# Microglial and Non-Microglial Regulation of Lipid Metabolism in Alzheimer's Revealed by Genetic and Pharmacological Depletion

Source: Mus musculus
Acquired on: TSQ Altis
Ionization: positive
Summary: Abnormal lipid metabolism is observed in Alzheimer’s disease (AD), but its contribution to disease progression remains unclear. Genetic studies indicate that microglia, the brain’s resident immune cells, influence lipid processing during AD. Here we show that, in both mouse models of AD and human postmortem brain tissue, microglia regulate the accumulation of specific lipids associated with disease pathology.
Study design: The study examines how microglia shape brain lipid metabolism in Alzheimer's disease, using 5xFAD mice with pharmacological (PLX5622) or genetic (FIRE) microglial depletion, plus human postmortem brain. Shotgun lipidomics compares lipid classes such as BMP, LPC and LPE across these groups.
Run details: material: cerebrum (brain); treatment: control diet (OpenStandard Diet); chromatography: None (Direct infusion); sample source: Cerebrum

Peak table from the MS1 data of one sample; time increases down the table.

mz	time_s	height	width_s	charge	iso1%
702.9	26	3.9e5	7	-	-
872.4	26	2.8e5	13	-	-
880.9	27	3.0e5	14	-	-
826.0	27	2.6e5	14	1	63
905.7	27	2.4e5	282	-	-
977.8	27	2.0e5	9	1	93
553.8	27	1.8e5	9	-	-
541.4	28	9.3e5	4	-	-
542.5	28	6.3e5	6	-	-
525.6	28	3.0e5	13	-	-
624.1	28	2.7e5	12	-	-
549.0	28	2.5e5	8	-	-
950.6	28	2.5e5	277	-	-
674.8	28	2.4e5	17	-	-
712.0	28	2.0e5	8	-	-
559.5	29	2.9e5	18	-	-
900.4	29	2.9e5	14	-	-
778.9	29	2.8e5	13	-	-
951.6	29	2.6e5	11	-	-
952.1	29	2.5e5	20	-	-
863.9	29	2.3e5	13	-	-
903.3	29	2.2e5	7	-	-
639.4	30	3.1e5	28	-	-
638.7	30	2.7e5	9	-	-
892.9	30	2.4e5	27	-	-
861.0	30	2.1e5	10	-	-
594.7	30	2.0e5	17	-	-
522.2	31	2.6e5	25	-	-
823.8	31	2.4e5	6	-	-
878.5	31	2.1e5	15	-	-
667.1	31	1.9e5	26	-	-
894.7	32	8.2e5	4	-	-
984.5	32	3.3e5	7	-	-
827.9	32	3.2e5	8	-	-
672.9	33	3.8e5	10	-	-
993.8	33	2.0e5	24	-	-
975.6	33	1.9e5	15	-	-
690.2	33	1.8e5	8	-	-
824.4	34	6.6e5	4	-	-
598.6	34	2.3e5	11	-	-
716.1	34	2.0e5	8	-	-
591.8	34	1.9e5	7	-	-
637.9	34	1.8e5	6	-	-
911.8	35	3.4e6	5	1	27
910.9	35	1.7e6	6	-	-
533.3	35	6.2e5	13	-	-
909.7	35	3.3e5	276	-	-
710.3	35	3.2e5	18	-	-
597.2	35	2.3e5	7	-	-
713.7	35	2.3e5	9	-	-
939.2	35	2.2e5	24	-	-
871.7	37	6.1e5	12	-	-
559.8	37	1.9e5	15	-	-
981.4	37	1.8e5	25	-	-
535.0	38	2.3e5	5	-	-
989.6	38	2.1e5	9	-	-
905.3	38	1.8e5	11	-	-
936.8	38	1.8e5	14	-	-
998.0	39	2.6e5	273	-	-
852.4	39	2.5e5	8	-	-
910.2	39	2.3e5	9	-	-
978.1	39	2.1e5	12	-	-
922.4	39	2.0e5	45	-	-
873.7	40	3.1e5	21	-	-
926.5	40	2.7e5	28	-	-
566.4	40	2.5e5	23	-	-
726.8	40	2.2e5	13	-	-
952.1	40	2.1e5	10	-	-
890.3	40	2.0e5	18	-	-
957.4	40	2.0e5	13	-	-
960.7	40	2.0e5	26	-	-
566.9	40	2.0e5	10	-	-
609.7	40	1.9e5	23	-	-
891.7	41	5.3e5	4	-	-
612.5	41	3.6e5	5	-	-
827.8	41	3.4e5	266	-	-
515.5	41	2.6e5	5	-	-
908.6	41	2.1e5	274	-	-
635.2	41	2.1e5	16	-	-
977.0	41	2.1e5	282	-	-
954.9	41	1.9e5	24	-	-
968.2	41	1.9e5	9	-	-
699.2	41	1.8e5	10	-	-
702.6	42	6.6e5	5	-	-
929.7	42	4.3e5	8	1	61
748.9	42	4.3e5	7	-	-
598.4	42	2.4e5	13	-	-
621.0	42	2.2e5	8	-	-
608.4	42	2.0e5	271	-	-
967.2	42	1.9e5	17	-	-
684.9	42	1.8e5	15	-	-
711.8	43	5.5e5	7	-	-
880.0	43	2.9e5	8	-	-
826.8	43	2.7e5	10	-	-
936.5	43	2.4e5	266	1	77
972.5	43	2.2e5	14	1	81
672.1	43	2.0e5	16	-	-
671.2	43	1.9e5	8	-	-
570.6	43	1.9e5	29	-	-
948.0	43	1.9e5	11	-	-
